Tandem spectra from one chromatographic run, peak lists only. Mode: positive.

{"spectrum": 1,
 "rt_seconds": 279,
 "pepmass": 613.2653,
 "mzs": [401.341, 383.330, 311.138, 302.153, 301.158, 288.138, 287.138, 283.142, 272.118, 271.109, 269.128, 172.943, 149.079, 148.075],
 "intensities": [0.15, 0.57, 0.29, 0.14, 1.00, 0.20, 0.44, 0.15, 0.21, 0.35, 0.18, 0.14, 0.23, 0.64]}

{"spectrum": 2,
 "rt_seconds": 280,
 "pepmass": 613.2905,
 "mzs": [613.298, 611.290, 511.203, 383.332, 365.325, 325.154, 323.140, 313.149, 311.138, 303.168, 302.160, 301.155, 202.081, 180.101],
 "intensities": [1.00, 0.27, 0.20, 0.38, 0.19, 0.25, 0.24, 0.53, 0.36, 0.19, 0.17, 0.42, 0.42, 0.27]}

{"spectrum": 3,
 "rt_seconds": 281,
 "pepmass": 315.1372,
 "mzs": [303.176, 301.159, 258.065, 240.061, 222.040, 204.029, 180.104, 178.051, 166.086, 165.129, 149.062, 135.100, 124.074, 117.069],
 "intensities": [0.25, 0.28, 0.24, 0.35, 0.10, 0.11, 1.00, 0.10, 0.11, 0.08, 0.34, 0.08, 0.12, 0.09]}

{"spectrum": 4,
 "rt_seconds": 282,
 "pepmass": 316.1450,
 "mzs": [303.176, 301.154, 279.240, 261.050, 258.066, 255.162, 240.056, 214.078, 196.069, 180.102, 166.086, 150.066, 149.060, 118.966],
 "intensities": [0.13, 0.29, 0.09, 0.08, 0.10, 0.09, 0.22, 0.08, 0.20, 1.00, 0.09, 0.11, 0.59, 0.10]}

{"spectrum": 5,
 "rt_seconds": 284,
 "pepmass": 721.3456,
 "mzs": [721.351, 719.335, 596.263, 590.313, 587.287, 464.207, 432.186, 431.181, 303.170, 301.161, 300.142, 299.139, 180.102, 141.017],
 "intensities": [0.16, 0.19, 0.12, 0.07, 0.11, 0.13, 0.07, 0.26, 0.14, 0.07, 0.19, 1.00, 0.19, 0.07]}

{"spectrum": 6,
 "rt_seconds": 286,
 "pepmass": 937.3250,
 "mzs": [937.334, 935.329, 761.305, 760.293, 583.261, 477.182, 476.177, 475.172, 464.218, 300.143, 299.141, 297.117, 271.146, 241.137],
 "intensities": [0.27, 0.06, 0.10, 0.06, 0.09, 0.09, 0.13, 0.75, 0.05, 0.20, 1.00, 0.12, 0.05, 0.06]}

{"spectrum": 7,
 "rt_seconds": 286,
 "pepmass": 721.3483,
 "mzs": [721.342, 719.331, 596.264, 589.300, 465.222, 464.221, 432.180, 431.178, 369.083, 301.154, 300.143, 299.139, 297.125, 180.104],
 "intensities": [0.21, 0.07, 0.08, 0.10, 0.07, 0.21, 0.06, 0.25, 0.07, 0.09, 0.15, 1.00, 0.10, 0.25]}

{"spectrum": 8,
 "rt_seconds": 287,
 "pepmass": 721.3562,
 "mzs": [719.336, 596.277, 589.288, 464.217, 432.187, 431.180, 304.182, 303.172, 301.153, 300.142, 299.140, 297.124, 181.104, 180.104],
 "intensities": [0.17, 0.11, 0.11, 0.20, 0.14, 0.22, 0.13, 0.21, 0.11, 0.23, 1.00, 0.15, 0.12, 0.32]}

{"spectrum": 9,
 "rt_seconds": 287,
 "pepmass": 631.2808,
 "mzs": [628.310, 587.273, 459.346, 397.319, 350.149, 346.143, 345.142, 340.092, 337.094, 299.140, 287.137, 217.032, 162.087, 147.182],
 "intensities": [0.25, 0.11, 0.12, 0.15, 0.13, 0.25, 1.00, 0.11, 0.17, 0.32, 0.16, 0.12, 0.21, 0.12]}

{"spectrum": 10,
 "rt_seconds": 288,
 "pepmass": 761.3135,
 "mzs": [759.289, 640.245, 583.255, 476.175, 475.172, 464.217, 313.153, 303.168, 301.150, 300.143, 299.139, 297.122, 241.133, 180.102],
 "intensities": [0.09, 0.08, 0.12, 0.21, 0.74, 0.24, 0.11, 0.10, 0.08, 0.17, 1.00, 0.18, 0.11, 0.13]}

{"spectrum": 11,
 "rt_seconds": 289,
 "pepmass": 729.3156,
 "mzs": [729.314, 445.188, 444.180, 443.180, 402.171, 383.160, 336.158, 300.140, 299.138, 285.121, 282.134, 271.143, 241.136, 227.120],
 "intensities": [0.44, 0.14, 0.22, 1.00, 0.07, 0.08, 0.06, 0.16, 0.77, 0.08, 0.06, 0.08, 0.21, 0.09]}

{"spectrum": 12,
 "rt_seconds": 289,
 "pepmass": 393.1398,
 "mzs": [361.111, 356.104, 355.098, 343.096, 337.088, 325.085, 321.112, 301.080, 300.146, 299.142, 271.144, 227.116, 145.050, 85.025],
 "intensities": [0.43, 0.11, 0.74, 0.55, 0.20, 0.12, 0.11, 0.16, 0.17, 1.00, 0.23, 0.17, 0.12, 0.12]}

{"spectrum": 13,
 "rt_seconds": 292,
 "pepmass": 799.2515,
 "mzs": [646.263, 643.244, 642.235, 641.225, 625.257, 623.221, 465.091, 361.113, 356.098, 355.096, 343.103, 337.087, 301.157, 287.146],
 "intensities": [0.08, 0.17, 0.29, 0.41, 0.09, 0.12, 0.08, 0.11, 0.16, 1.00, 0.08, 0.11, 0.10, 0.12]}

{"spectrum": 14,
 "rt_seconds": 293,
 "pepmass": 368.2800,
 "mzs": [368.284, 314.109, 310.043, 297.129, 241.199, 238.151, 238.110, 230.121, 218.042, 139.115, 123.115, 111.082, 85.028, 81.067],
 "intensities": [1.00, 0.08, 0.07, 0.06, 0.06, 0.07, 0.07, 0.07, 0.06, 0.06, 0.06, 0.06, 0.34, 0.06]}

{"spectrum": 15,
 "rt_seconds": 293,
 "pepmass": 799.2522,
 "mzs": [669.288, 645.260, 644.206, 643.239, 642.240, 641.229, 623.228, 502.162, 356.105, 355.097, 344.099, 337.088, 301.092, 299.137],
 "intensities": [0.11, 0.23, 0.12, 0.31, 0.29, 1.00, 0.15, 0.12, 0.21, 0.75, 0.12, 0.38, 0.12, 0.24]}

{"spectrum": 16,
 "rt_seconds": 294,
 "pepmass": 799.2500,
 "mzs": [799.253, 785.271, 643.236, 642.239, 641.227, 624.226, 583.260, 356.096, 355.097, 350.065, 337.086, 325.089, 299.140, 225.159],
 "intensities": [0.19, 0.10, 0.12, 0.22, 1.00, 0.09, 0.09, 0.17, 0.69, 0.10, 0.27, 0.13, 0.40, 0.09]}

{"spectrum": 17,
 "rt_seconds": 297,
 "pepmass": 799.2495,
 "mzs": [799.260, 645.257, 643.237, 642.232, 641.231, 623.213, 371.073, 355.095, 343.093, 337.090, 331.109, 329.114, 300.144, 299.140],
 "intensities": [0.14, 0.08, 0.13, 0.39, 1.00, 0.19, 0.10, 0.71, 0.10, 0.17, 0.09, 0.12, 0.08, 0.31]}

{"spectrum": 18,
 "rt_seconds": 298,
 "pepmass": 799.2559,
 "mzs": [643.242, 642.233, 641.228, 625.228, 624.232, 623.225, 356.095, 355.094, 343.100, 337.086, 329.116, 301.155, 300.139, 299.139],
 "intensities": [0.15, 0.23, 1.00, 0.08, 0.10, 0.16, 0.14, 0.68, 0.08, 0.13, 0.07, 0.07, 0.07, 0.25]}

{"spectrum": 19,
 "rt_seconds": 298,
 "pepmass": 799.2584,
 "mzs": [799.255, 795.799, 644.243, 643.244, 642.230, 641.229, 639.196, 624.218, 623.222, 361.115, 356.106, 355.099, 337.083, 299.140],
 "intensities": [0.10, 0.05, 0.07, 0.16, 0.34, 1.00, 0.05, 0.11, 0.17, 0.05, 0.06, 0.55, 0.09, 0.14]}

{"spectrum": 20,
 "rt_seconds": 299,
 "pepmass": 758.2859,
 "mzs": [476.174, 475.172, 300.143, 299.140, 241.135],
 "intensities": [0.10, 0.65, 0.17, 1.00, 0.04]}

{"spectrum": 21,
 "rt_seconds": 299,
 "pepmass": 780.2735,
 "mzs": [665.237, 642.261, 641.228, 623.727, 607.249, 485.154, 476.170, 475.165, 355.094, 337.083, 309.115, 300.144, 299.140, 271.148],
 "intensities": [0.18, 0.13, 0.28, 0.15, 0.26, 0.13, 0.14, 0.35, 0.24, 0.19, 0.36, 0.20, 1.00, 0.12]}

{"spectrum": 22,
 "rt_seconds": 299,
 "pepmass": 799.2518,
 "mzs": [643.232, 642.237, 641.230, 640.193, 623.216, 361.107, 359.092, 356.100, 355.097, 343.100, 337.093, 299.139, 283.111, 271.149],
 "intensities": [0.13, 0.28, 1.00, 0.07, 0.12, 0.09, 0.08, 0.07, 0.89, 0.08, 0.14, 0.21, 0.07, 0.12]}

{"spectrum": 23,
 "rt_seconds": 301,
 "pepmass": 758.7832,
 "mzs": [476.176, 475.173, 300.142, 299.139, 271.145],
 "intensities": [0.11, 0.57, 0.17, 1.00, 0.05]}

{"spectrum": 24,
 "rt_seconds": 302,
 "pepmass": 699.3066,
 "mzs": [699.305, 681.275, 437.192, 414.168, 413.173, 399.158, 383.155, 353.146, 299.140, 255.152, 253.134, 241.132, 240.128, 226.120],
 "intensities": [0.77, 0.12, 0.22, 0.11, 0.77, 0.12, 0.13, 0.22, 1.00, 0.11, 0.22, 0.32, 0.10, 0.12]}

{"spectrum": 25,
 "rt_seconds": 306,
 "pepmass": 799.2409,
 "mzs": [713.256, 711.747, 643.252, 642.231, 641.231, 624.223, 623.223, 437.194, 356.098, 355.096, 343.097, 337.085, 329.123, 299.140],
 "intensities": [0.10, 0.10, 0.17, 0.42, 1.00, 0.10, 0.19, 0.26, 0.16, 0.99, 0.13, 0.20, 0.10, 0.32]}

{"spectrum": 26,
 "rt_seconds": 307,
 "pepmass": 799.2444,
 "mzs": [665.211, 643.238, 642.241, 641.228, 624.224, 623.218, 437.193, 373.105, 357.114, 356.093, 355.099, 337.091, 331.112, 299.140],
 "intensities": [0.09, 0.18, 0.33, 0.94, 0.08, 0.23, 0.15, 0.08, 0.12, 0.14, 1.00, 0.24, 0.09, 0.27]}

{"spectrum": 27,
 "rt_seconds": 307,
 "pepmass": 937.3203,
 "mzs": [935.312, 762.299, 478.185, 477.178, 476.181, 475.171, 457.148, 337.087, 301.154, 300.142, 300.113, 299.140, 287.148, 241.131],
 "intensities": [0.05, 0.05, 0.05, 0.05, 0.25, 0.97, 0.06, 0.06, 0.07, 0.16, 0.06, 1.00, 0.05, 0.06]}

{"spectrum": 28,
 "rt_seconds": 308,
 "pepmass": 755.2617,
 "mzs": [755.253, 642.235, 641.234, 583.267, 475.172, 355.099, 299.140, 299.098, 297.126, 271.145, 241.137, 240.129],
 "intensities": [0.05, 0.04, 0.04, 0.05, 0.26, 0.08, 1.00, 0.04, 0.04, 0.08, 0.17, 0.04]}

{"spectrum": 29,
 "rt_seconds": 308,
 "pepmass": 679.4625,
 "mzs": [679.458, 677.470, 600.397, 525.766, 455.050, 412.878, 361.106, 299.139, 297.093, 293.139, 194.126, 183.013, 180.101, 162.111],
 "intensities": [1.00, 0.06, 0.06, 0.05, 0.06, 0.06, 0.07, 0.07, 0.05, 0.07, 0.06, 0.06, 0.07, 0.06]}

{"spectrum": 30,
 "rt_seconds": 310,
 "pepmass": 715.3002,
 "mzs": [585.271, 431.182, 300.144, 299.140, 253.136],
 "intensities": [0.13, 0.19, 0.17, 1.00, 0.04]}

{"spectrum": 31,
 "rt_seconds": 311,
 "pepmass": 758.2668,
 "mzs": [476.176, 475.172, 355.095, 300.143, 299.139, 271.144, 241.135],
 "intensities": [0.11, 0.70, 0.05, 0.14, 1.00, 0.05, 0.09]}

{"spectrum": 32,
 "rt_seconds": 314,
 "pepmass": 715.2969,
 "mzs": [715.291, 692.777, 586.273, 585.265, 539.253, 432.189, 431.183, 301.153, 300.139, 299.140, 253.134, 239.118, 225.104],
 "intensities": [0.04, 0.04, 0.05, 0.12, 0.05, 0.05, 0.19, 0.04, 0.10, 1.00, 0.29, 0.07, 0.04]}

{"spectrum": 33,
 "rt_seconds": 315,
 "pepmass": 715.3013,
 "mzs": [715.302, 586.280, 585.280, 539.265, 476.172, 475.173, 432.187, 431.179, 300.143, 299.142, 271.149, 254.138, 253.135, 225.104],
 "intensities": [0.21, 0.07, 0.08, 0.13, 0.06, 0.07, 0.07, 0.25, 0.14, 1.00, 0.08, 0.09, 0.37, 0.09]}

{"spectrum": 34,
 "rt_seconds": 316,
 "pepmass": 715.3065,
 "mzs": [585.275, 540.273, 539.281, 475.172, 432.183, 431.179, 300.146, 299.140, 271.144, 253.134, 241.139, 227.118, 216.095, 213.137],
 "intensities": [0.07, 0.09, 0.20, 0.07, 0.08, 0.18, 0.14, 1.00, 0.11, 0.43, 0.08, 0.06, 0.06, 0.06]}

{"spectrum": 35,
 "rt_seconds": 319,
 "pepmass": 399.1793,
 "mzs": [399.178, 397.236, 384.332, 383.330, 381.280, 355.102, 347.651, 301.258, 300.145, 299.142, 255.216, 243.183, 227.183, 123.067],
 "intensities": [1.00, 0.12, 0.10, 0.32, 0.10, 0.15, 0.10, 0.12, 0.13, 0.26, 0.19, 0.10, 0.12, 0.10]}

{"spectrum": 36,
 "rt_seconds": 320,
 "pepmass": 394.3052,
 "mzs": [392.278, 371.262, 369.012, 360.017, 355.220, 337.202, 297.143, 224.128, 206.886, 177.129, 119.087, 107.091, 85.028, 79.052],
 "intensities": [1.00, 0.25, 0.27, 0.25, 0.26, 0.39, 0.28, 0.36, 0.25, 0.25, 0.29, 0.26, 0.86, 0.25]}

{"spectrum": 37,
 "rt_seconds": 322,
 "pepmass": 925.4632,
 "mzs": [925.474, 923.439, 923.022, 922.020, 562.311, 534.317, 533.310, 532.303, 514.291, 314.278, 313.278, 299.141, 170.079, 152.071],
 "intensities": [0.49, 0.12, 0.18, 0.26, 0.19, 0.22, 0.40, 1.00, 0.13, 0.20, 0.77, 0.45, 0.16, 0.25]}

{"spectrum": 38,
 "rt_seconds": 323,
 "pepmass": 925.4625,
 "mzs": [925.462, 921.998, 906.439, 778.410, 562.319, 533.302, 532.308, 514.292, 475.179, 313.277, 299.152, 294.073, 188.091, 122.057],
 "intensities": [0.35, 0.24, 0.15, 0.19, 0.24, 0.44, 1.00, 0.32, 0.21, 0.95, 0.16, 0.23, 0.30, 0.15]}

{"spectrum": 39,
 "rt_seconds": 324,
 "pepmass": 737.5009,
 "mzs": [737.508, 735.465, 724.926, 695.030, 557.048, 545.195, 518.586, 477.190, 398.264, 254.216, 225.084, 186.094, 177.072, 90.977],
 "intensities": [1.00, 0.09, 0.07, 0.08, 0.09, 0.09, 0.07, 0.07, 0.13, 0.08, 0.09, 0.08, 0.09, 0.09]}

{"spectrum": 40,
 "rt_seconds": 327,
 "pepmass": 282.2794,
 "mzs": [282.282, 255.122, 216.844, 213.964, 211.203, 203.120, 175.150, 174.087, 125.131, 122.026, 95.073, 93.064, 85.029, 81.067],
 "intensities": [1.00, 0.07, 0.08, 0.07, 0.06, 0.11, 0.06, 0.06, 0.07, 0.07, 0.07, 0.07, 0.07, 0.06]}

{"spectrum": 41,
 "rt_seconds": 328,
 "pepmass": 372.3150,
 "mzs": [372.313, 370.295, 370.208, 369.027, 355.751, 349.005, 332.838, 306.942, 299.150, 205.160, 189.166, 132.010, 95.085, 85.028],
 "intensities": [0.78, 1.00, 0.17, 0.08, 0.08, 0.08, 0.07, 0.09, 0.10, 0.10, 0.10, 0.12, 0.11, 0.70]}

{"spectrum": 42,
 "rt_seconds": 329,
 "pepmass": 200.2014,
 "mzs": [200.203, 182.962, 177.111, 161.007, 158.952, 158.057, 151.980, 146.961, 125.095, 114.973],
 "intensities": [1.00, 0.07, 0.09, 0.06, 0.05, 0.07, 0.09, 0.06, 0.05, 0.06]}

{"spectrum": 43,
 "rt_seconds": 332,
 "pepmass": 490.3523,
 "mzs": [490.354, 488.291, 487.292, 442.196, 437.187, 425.826, 424.194, 419.182, 414.335, 403.127, 400.131, 314.242, 300.156, 144.105],
 "intensities": [1.00, 0.08, 0.20, 0.14, 0.14, 0.08, 0.08, 0.18, 0.10, 0.08, 0.08, 0.08, 0.08, 0.11]}

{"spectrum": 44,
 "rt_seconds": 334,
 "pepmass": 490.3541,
 "mzs": [490.352, 488.295, 487.475, 482.150, 480.113, 419.174, 382.995, 355.100, 348.048, 301.143, 301.084, 163.113, 109.101, 85.027],
 "intensities": [1.00, 0.13, 0.12, 0.11, 0.12, 0.22, 0.13, 0.11, 0.14, 0.13, 0.13, 0.12, 0.17, 0.16]}

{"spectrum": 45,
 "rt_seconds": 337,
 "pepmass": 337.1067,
 "mzs": [337.104, 335.303, 313.214, 278.033, 264.934, 258.068, 248.866, 228.978, 215.023, 210.140, 186.095, 171.032, 122.070, 93.029],
 "intensities": [1.00, 0.07, 0.07, 0.06, 0.08, 0.09, 0.07, 0.09, 0.07, 0.09, 0.06, 0.07, 0.08, 0.08]}

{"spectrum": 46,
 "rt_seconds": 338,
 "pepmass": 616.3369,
 "mzs": [598.332, 580.330, 532.302, 477.988, 475.996, 393.979, 314.278, 313.274, 290.930, 289.939, 247.935, 245.935, 188.093, 122.060],
 "intensities": [0.21, 0.24, 0.39, 0.22, 0.24, 0.33, 0.31, 1.00, 0.24, 0.22, 0.22, 0.26, 0.28, 0.31]}

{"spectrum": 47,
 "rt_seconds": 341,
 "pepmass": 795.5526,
 "mzs": [795.543, 792.745, 661.149, 657.237, 646.015, 642.235, 641.219, 599.268, 559.132, 480.179, 416.423, 405.443, 355.095, 283.251],
 "intensities": [1.00, 0.04, 0.03, 0.03, 0.03, 0.06, 0.07, 0.03, 0.03, 0.04, 0.04, 0.05, 0.06, 0.04]}

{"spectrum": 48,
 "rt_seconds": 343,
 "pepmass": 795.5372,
 "mzs": [795.549, 793.295, 668.005, 629.183, 551.165, 470.185, 441.760, 355.103, 343.095, 326.199, 312.108, 308.931, 216.981, 117.094],
 "intensities": [1.00, 0.07, 0.07, 0.07, 0.08, 0.06, 0.08, 0.11, 0.07, 0.06, 0.08, 0.07, 0.06, 0.07]}

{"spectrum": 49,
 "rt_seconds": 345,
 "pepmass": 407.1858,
 "mzs": [407.182, 405.200, 387.354, 357.201, 349.995, 317.086, 264.268, 256.172, 253.198, 247.264, 203.111, 147.004, 132.988, 129.094],
 "intensities": [1.00, 0.07, 0.08, 0.08, 0.09, 0.08, 0.11, 0.06, 0.09, 0.08, 0.09, 0.07, 0.08, 0.09]}

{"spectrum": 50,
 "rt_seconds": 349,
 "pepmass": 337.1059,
 "mzs": [337.105, 331.218, 312.861, 275.156, 266.143, 247.084, 209.107, 184.072, 166.091, 160.943, 159.096, 153.038, 133.065, 97.997],
 "intensities": [1.00, 0.13, 0.06, 0.06, 0.07, 0.06, 0.07, 0.07, 0.06, 0.06, 0.07, 0.06, 0.07, 0.07]}

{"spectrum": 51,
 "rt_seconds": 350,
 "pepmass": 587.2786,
 "mzs": [585.277, 532.307, 464.212, 313.272, 302.159, 301.150, 300.145, 299.138, 297.122, 271.142, 212.132, 211.092, 180.100, 164.921],
 "intensities": [0.15, 0.07, 0.25, 0.09, 0.11, 0.40, 0.39, 1.00, 0.07, 0.14, 0.06, 0.07, 0.20, 0.16]}

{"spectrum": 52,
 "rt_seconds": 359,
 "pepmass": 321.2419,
 "mzs": [321.243, 319.228, 319.094, 319.050, 264.242, 263.233, 163.151, 153.167, 129.101, 129.087, 109.097, 107.086, 95.088, 83.080],
 "intensities": [1.00, 0.08, 0.05, 0.06, 0.06, 0.10, 0.05, 0.07, 0.06, 0.07, 0.06, 0.08, 0.05, 0.06]}

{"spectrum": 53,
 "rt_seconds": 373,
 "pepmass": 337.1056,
 "mzs": [337.105, 311.191, 301.145, 288.148, 257.095, 246.998, 242.073, 239.097, 236.063, 214.075, 183.973, 170.112, 121.057, 81.067],
 "intensities": [1.00, 0.08, 0.07, 0.08, 0.07, 0.07, 0.05, 0.08, 0.10, 0.05, 0.05, 0.06, 0.06, 0.06]}

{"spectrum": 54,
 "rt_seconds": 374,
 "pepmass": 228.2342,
 "mzs": [228.234, 201.119, 191.196, 186.960, 186.790, 181.119, 172.201, 112.051, 105.965, 88.062, 85.098],
 "intensities": [1.00, 0.05, 0.12, 0.06, 0.06, 0.05, 0.09, 0.09, 0.05, 0.05, 0.08]}

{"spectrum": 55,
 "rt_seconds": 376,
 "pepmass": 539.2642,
 "mzs": [537.343, 503.257, 340.126, 300.138, 299.137, 254.158, 254.132, 253.135, 238.108, 225.101, 197.105, 196.103, 140.066, 100.073],
 "intensities": [0.08, 0.05, 0.07, 0.13, 0.24, 0.05, 0.07, 1.00, 0.10, 0.20, 0.08, 0.05, 0.05, 0.10]}

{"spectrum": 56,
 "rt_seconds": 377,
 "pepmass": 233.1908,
 "mzs": [233.192, 222.938, 217.158, 212.210, 210.132, 201.122, 198.124, 189.125, 183.088, 167.024, 162.042, 149.016, 132.089, 104.873],
 "intensities": [1.00, 0.09, 0.17, 0.11, 0.11, 0.09, 0.25, 0.10, 0.11, 0.22, 0.08, 0.13, 0.10, 0.11]}

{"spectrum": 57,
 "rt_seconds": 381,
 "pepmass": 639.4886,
 "mzs": [639.491, 430.787, 376.262, 375.242, 358.229, 357.232, 341.306, 341.216, 340.224, 339.219, 338.109, 337.110, 321.210, 104.109],
 "intensities": [1.00, 0.13, 0.25, 0.24, 0.14, 0.72, 0.19, 0.11, 0.25, 0.88, 0.13, 0.11, 0.12, 0.12]}

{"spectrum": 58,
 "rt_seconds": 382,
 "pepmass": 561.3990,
 "mzs": [561.397, 556.674, 550.317, 521.174, 517.124, 489.212, 433.942, 310.684, 298.316, 263.162, 218.180, 203.974, 115.066, 104.107],
 "intensities": [1.00, 0.05, 0.07, 0.06, 0.06, 0.06, 0.06, 0.07, 0.06, 0.06, 0.05, 0.06, 0.05, 0.05]}

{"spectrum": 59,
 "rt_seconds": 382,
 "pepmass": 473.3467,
 "mzs": [473.348, 464.213, 455.733, 433.532, 429.095, 374.260, 339.219, 332.160, 322.233, 285.152, 228.914, 198.938, 177.163, 107.084],
 "intensities": [1.00, 0.04, 0.04, 0.04, 0.06, 0.07, 0.04, 0.05, 0.07, 0.04, 0.04, 0.04, 0.06, 0.05]}

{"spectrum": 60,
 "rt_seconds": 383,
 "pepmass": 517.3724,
 "mzs": [517.372, 514.293, 460.242, 459.257, 439.195, 405.659, 339.293, 313.265, 184.074, 184.051, 164.989, 108.055, 104.107, 100.077],
 "intensities": [1.00, 0.06, 0.13, 0.28, 0.05, 0.06, 0.06, 0.07, 0.47, 0.11, 0.07, 0.06, 0.13, 0.13]}

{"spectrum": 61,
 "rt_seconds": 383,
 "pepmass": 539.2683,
 "mzs": [503.288, 451.176, 355.107, 341.298, 300.147, 299.138, 296.130, 254.139, 253.133, 239.119, 238.109, 225.106, 223.087, 209.107],
 "intensities": [0.13, 0.10, 0.11, 0.10, 0.17, 0.54, 0.10, 0.34, 1.00, 0.18, 0.29, 0.21, 0.10, 0.17]}

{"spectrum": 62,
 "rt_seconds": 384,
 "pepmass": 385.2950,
 "mzs": [385.294, 383.329, 368.344, 358.934, 355.217, 345.257, 332.051, 303.183, 289.250, 280.075, 220.888, 177.124, 148.056, 85.097],
 "intensities": [1.00, 0.05, 0.08, 0.07, 0.07, 0.07, 0.07, 0.08, 0.06, 0.08, 0.05, 0.05, 0.06, 0.05]}

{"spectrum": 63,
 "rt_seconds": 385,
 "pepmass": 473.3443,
 "mzs": [473.344, 471.404, 441.782, 386.168, 343.048, 338.103, 334.103, 315.130, 271.149, 251.183, 202.073, 155.010, 140.071, 133.103],
 "intensities": [1.00, 0.11, 0.14, 0.10, 0.11, 0.10, 0.10, 0.10, 0.09, 0.08, 0.09, 0.10, 0.20, 0.10]}

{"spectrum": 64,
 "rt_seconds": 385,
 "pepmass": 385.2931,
 "mzs": [385.293, 383.305, 339.955, 327.235, 324.321, 318.102, 318.013, 313.135, 246.921, 212.131, 148.060, 144.107, 137.071, 84.082],
 "intensities": [1.00, 0.10, 0.08, 0.09, 0.11, 0.09, 0.09, 0.11, 0.12, 0.09, 0.10, 0.08, 0.17, 0.11]}

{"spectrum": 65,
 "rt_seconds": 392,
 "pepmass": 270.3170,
 "mzs": [270.320, 249.883, 245.143, 236.124, 231.008, 230.147, 204.018, 184.964, 151.121, 135.117, 85.031],
 "intensities": [1.00, 0.05, 0.08, 0.08, 0.08, 0.06, 0.07, 0.10, 0.09, 0.06, 0.10]}

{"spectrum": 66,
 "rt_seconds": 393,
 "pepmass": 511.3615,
 "mzs": [511.359, 493.337, 370.358, 369.352, 339.292, 338.271, 337.277, 258.106, 184.074, 147.113, 142.027, 124.999, 104.108, 100.074],
 "intensities": [0.36, 0.07, 0.15, 0.15, 0.12, 0.11, 0.25, 0.09, 1.00, 0.09, 0.15, 0.12, 0.33, 0.12]}

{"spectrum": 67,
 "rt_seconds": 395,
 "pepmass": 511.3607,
 "mzs": [511.356, 509.409, 493.354, 492.348, 341.302, 339.290, 337.273, 243.215, 185.075, 184.074, 161.132, 142.028, 104.107, 86.094],
 "intensities": [0.23, 0.06, 0.06, 0.07, 0.07, 0.10, 0.10, 0.05, 0.06, 1.00, 0.05, 0.14, 0.46, 0.14]}

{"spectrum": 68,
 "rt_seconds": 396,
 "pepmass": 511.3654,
 "mzs": [511.360, 492.355, 338.273, 337.271, 263.255, 247.064, 198.053, 184.073, 142.027, 125.000, 104.108, 97.100, 86.094],
 "intensities": [0.46, 0.05, 0.06, 0.16, 0.06, 0.05, 0.04, 1.00, 0.23, 0.14, 0.33, 0.05, 0.05]}

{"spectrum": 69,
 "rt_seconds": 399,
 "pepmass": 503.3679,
 "mzs": [503.374, 501.340, 462.264, 461.271, 445.275, 443.254, 342.310, 341.301, 305.971, 272.136, 195.005, 146.982, 120.968, 117.089],
 "intensities": [0.27, 0.17, 0.14, 1.00, 0.50, 0.29, 0.21, 0.28, 0.15, 0.14, 0.32, 0.28, 0.19, 0.25]}

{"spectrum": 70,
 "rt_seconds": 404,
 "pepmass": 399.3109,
 "mzs": [399.309, 397.295, 366.994, 341.164, 339.223, 338.201, 308.117, 247.945, 236.975, 228.913, 222.950, 172.954, 86.097, 85.029],
 "intensities": [1.00, 0.03, 0.04, 0.03, 0.05, 0.03, 0.03, 0.04, 0.03, 0.02, 0.02, 0.03, 0.03, 0.06]}

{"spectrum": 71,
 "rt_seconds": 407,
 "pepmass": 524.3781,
 "mzs": [524.372, 506.358, 341.309, 185.077, 184.074, 125.001],
 "intensities": [0.46, 0.04, 0.10, 0.07, 1.00, 0.13]}

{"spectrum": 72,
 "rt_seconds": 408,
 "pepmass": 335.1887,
 "mzs": [335.190, 333.161, 333.119, 328.753, 317.171, 280.121, 277.060, 268.863, 218.077, 199.001, 185.014, 157.015, 122.056, 85.024],
 "intensities": [0.67, 0.70, 0.50, 0.47, 1.00, 0.44, 0.44, 0.50, 0.44, 0.44, 0.39, 0.45, 0.39, 0.48]}

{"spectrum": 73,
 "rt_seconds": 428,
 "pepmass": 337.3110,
 "mzs": [337.310, 335.206, 321.167, 319.246, 264.267, 248.047, 247.175, 230.114, 184.993, 184.070, 163.007, 158.060, 122.102, 97.099],
 "intensities": [1.00, 0.18, 0.17, 0.17, 0.24, 0.21, 0.17, 0.23, 0.34, 0.18, 0.18, 0.23, 0.18, 0.21]}

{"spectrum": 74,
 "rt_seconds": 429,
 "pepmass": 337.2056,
 "mzs": [337.210, 320.673, 270.132, 236.999, 217.042, 201.004, 188.991, 183.038, 181.063, 174.997, 154.021, 153.024, 134.994, 118.006],
 "intensities": [0.87, 0.69, 0.60, 1.00, 0.79, 0.88, 0.65, 0.62, 0.63, 0.67, 0.69, 0.62, 0.58, 0.63]}

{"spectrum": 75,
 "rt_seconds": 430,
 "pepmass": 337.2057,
 "mzs": [335.165, 319.217, 255.068, 253.071, 245.048, 201.006, 191.003, 189.003, 182.996, 174.991, 167.058, 163.010, 156.996, 140.990],
 "intensities": [1.00, 0.54, 0.58, 0.45, 0.49, 0.73, 0.59, 0.79, 0.56, 0.51, 0.61, 0.45, 0.59, 0.56]}

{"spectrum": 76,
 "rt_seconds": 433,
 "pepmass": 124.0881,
 "mzs": [124.087, 115.957, 95.046],
 "intensities": [1.00, 0.04, 0.06]}

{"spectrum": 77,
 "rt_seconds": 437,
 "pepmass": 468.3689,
 "mzs": [466.328, 466.237, 450.337, 448.323, 425.306, 392.284, 379.846, 313.273, 312.322, 295.321, 294.316, 198.053, 140.070, 75.031],
 "intensities": [1.00, 0.14, 0.06, 0.05, 0.20, 0.05, 0.06, 0.05, 0.10, 0.17, 0.80, 0.06, 0.06, 0.05]}

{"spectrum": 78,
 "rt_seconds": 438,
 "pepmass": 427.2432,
 "mzs": [425.319, 359.204, 340.705, 303.669, 286.973, 278.181, 272.986, 226.943, 222.954, 179.141, 175.985, 169.070, 97.065, 85.029],
 "intensities": [0.48, 0.46, 0.39, 0.74, 0.48, 0.36, 0.39, 0.39, 0.41, 0.39, 0.39, 0.57, 0.38, 1.00]}

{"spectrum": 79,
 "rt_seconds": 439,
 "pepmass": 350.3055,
 "mzs": [350.303, 348.309, 314.950, 308.169, 292.859, 265.281, 228.979, 184.077, 154.072, 149.059, 132.076, 129.091, 111.123],
 "intensities": [1.00, 0.10, 0.05, 0.05, 0.06, 0.07, 0.06, 0.07, 0.08, 0.09, 0.06, 0.06, 0.08]}

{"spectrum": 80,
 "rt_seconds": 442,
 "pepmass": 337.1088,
 "mzs": [337.106, 335.262, 335.110, 320.300, 297.173, 296.161, 252.891, 221.043, 162.085, 155.180, 112.954],
 "intensities": [1.00, 0.06, 0.04, 0.04, 0.04, 0.04, 0.04, 0.04, 0.06, 0.03, 0.06]}

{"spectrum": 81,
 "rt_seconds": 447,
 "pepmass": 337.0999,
 "mzs": [335.228, 331.220, 331.172, 321.310, 314.751, 304.244, 277.132, 268.260, 149.135, 144.101, 143.031, 121.099, 109.104, 93.068],
 "intensities": [0.64, 1.00, 0.50, 0.39, 0.77, 0.44, 0.34, 0.37, 0.45, 0.42, 0.36, 0.33, 0.48, 0.47]}

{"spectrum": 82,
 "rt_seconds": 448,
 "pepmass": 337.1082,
 "mzs": [337.107, 332.223, 331.224, 321.349, 321.168, 304.235, 303.243, 295.200, 294.228, 268.164, 257.248, 233.111, 198.870, 146.919],
 "intensities": [1.00, 0.07, 0.11, 0.06, 0.05, 0.04, 0.11, 0.05, 0.04, 0.04, 0.04, 0.05, 0.04, 0.06]}

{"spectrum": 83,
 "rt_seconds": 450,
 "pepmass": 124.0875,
 "mzs": [124.088, 114.949, 83.063],
 "intensities": [1.00, 0.04, 0.06]}

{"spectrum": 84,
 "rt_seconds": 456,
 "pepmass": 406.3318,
 "mzs": [406.333, 380.246, 365.730, 360.802, 360.324, 359.412, 357.234, 339.224, 338.115, 321.129, 299.097, 260.128, 221.175, 184.075],
 "intensities": [1.00, 0.03, 0.05, 0.05, 0.25, 0.04, 0.08, 0.11, 0.04, 0.03, 0.04, 0.03, 0.03, 0.08]}

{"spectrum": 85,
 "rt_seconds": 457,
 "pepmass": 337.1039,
 "mzs": [337.106, 335.211, 322.317, 321.321, 321.206, 276.074, 271.874, 258.240, 184.176, 174.995, 95.085],
 "intensities": [1.00, 0.03, 0.07, 0.04, 0.04, 0.04, 0.03, 0.05, 0.05, 0.03, 0.03]}

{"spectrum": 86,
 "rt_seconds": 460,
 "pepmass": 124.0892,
 "mzs": [124.088, 115.968],
 "intensities": [1.00, 0.05]}

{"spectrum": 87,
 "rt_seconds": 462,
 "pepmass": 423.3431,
 "mzs": [423.339, 421.177, 302.860, 267.265, 244.836, 235.104, 184.895, 175.131, 154.996, 131.008, 90.977, 86.095, 80.949, 79.053],
 "intensities": [1.00, 0.06, 0.08, 0.05, 0.06, 0.05, 0.06, 0.07, 0.06, 0.06, 0.11, 0.05, 0.08, 0.06]}

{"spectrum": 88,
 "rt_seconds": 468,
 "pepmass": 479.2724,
 "mzs": [479.270, 477.429, 465.333, 406.298, 388.272, 341.295, 339.285, 209.036, 182.941, 162.137, 155.017, 137.043, 113.060, 87.054],
 "intensities": [1.00, 0.10, 0.07, 0.07, 0.10, 0.10, 0.07, 0.10, 0.08, 0.08, 0.10, 0.06, 0.09, 0.07]}

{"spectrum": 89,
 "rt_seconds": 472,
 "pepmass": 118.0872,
 "mzs": [118.085, 92.860],
 "intensities": [1.00, 0.05]}

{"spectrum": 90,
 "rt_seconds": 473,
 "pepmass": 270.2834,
 "mzs": [268.246, 234.220, 230.136, 168.112, 97.103],
 "intensities": [0.40, 1.00, 0.70, 0.68, 0.93]}

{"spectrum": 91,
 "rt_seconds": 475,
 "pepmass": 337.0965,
 "mzs": [328.915, 321.313, 308.893, 296.176, 236.883, 80.946],
 "intensities": [0.73, 0.67, 0.83, 0.73, 1.00, 0.90]}

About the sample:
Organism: Homo sapiens
Mass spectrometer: impact
Material: feces
Method: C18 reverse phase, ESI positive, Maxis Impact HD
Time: day 2
Extract: ethanol-water (9:1)
Clinical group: healthy
Study: Malawi Legume Study
Accession: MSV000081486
